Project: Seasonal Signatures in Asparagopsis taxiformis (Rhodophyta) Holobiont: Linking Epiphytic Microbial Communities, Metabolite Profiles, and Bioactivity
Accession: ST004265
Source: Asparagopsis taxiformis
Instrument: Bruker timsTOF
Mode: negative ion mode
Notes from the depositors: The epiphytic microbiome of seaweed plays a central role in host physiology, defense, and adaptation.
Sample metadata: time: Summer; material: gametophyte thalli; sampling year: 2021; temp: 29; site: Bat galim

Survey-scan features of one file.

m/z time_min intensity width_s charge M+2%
297.2436 9.10 1.1e3 18 - -
638.1523 9.13 1.8e3 44 - -
242.8300 9.13 1.4e3 73 - -
465.2242 9.15 2.2e3 58 - -
154.9474 9.15 2.1e3 91 - -
489.2673 9.15 1.3e3 6 - -
331.2661 9.18 2.8e3 13 - -
517.2549 9.18 1.6e3 6 - -
349.2363 9.21 5.9e3 8 - -
321.2411 9.21 4.3e3 7 - -
339.2076 9.21 4.2e3 7 - -
689.5203 9.21 3.1e3 9 - -
363.2516 9.21 3.1e3 7 - -
423.0275 9.21 2.7e3 26 - -
519.2512 9.21 1.6e3 8 - -
635.1503 9.24 5.3e3 48 1 -
489.1896 9.26 3.9e3 59 1 -
477.3597 9.26 3.3e3 12 - -
633.1521 9.26 2.3e3 47 - -
488.1936 9.26 1.3e3 14 - -
236.9166 9.26 1.2e3 10 - -
637.1483 9.29 5.9e3 43 - -
595.1967 9.29 4.7e3 40 1 -
469.2872 9.29 3.1e3 59 - -
541.2661 9.29 2.2e3 10 - -
551.2951 9.29 1.7e3 9 - -
350.7522 9.29 1.7e3 24 - -
465.3376 9.29 1.6e3 22 - -
618.2221 9.29 1.6e3 32 - -
567.3096 9.29 1.4e3 7 - -
543.2639 9.32 2.6e3 12 - -
348.7540 9.32 1.7e3 9 - -
553.2972 9.32 1.5e3 9 - -
639.1470 9.35 2.2e3 41 - -
382.3774 9.38 1.6e3 43 - -
367.1624 9.38 1.2e3 19 - -
496.2819 9.41 3.7e3 21 - -
487.1919 9.41 3.4e3 65 - -
797.5414 9.41 1.8e3 22 - -
556.3024 9.43 2.0e3 26 - -
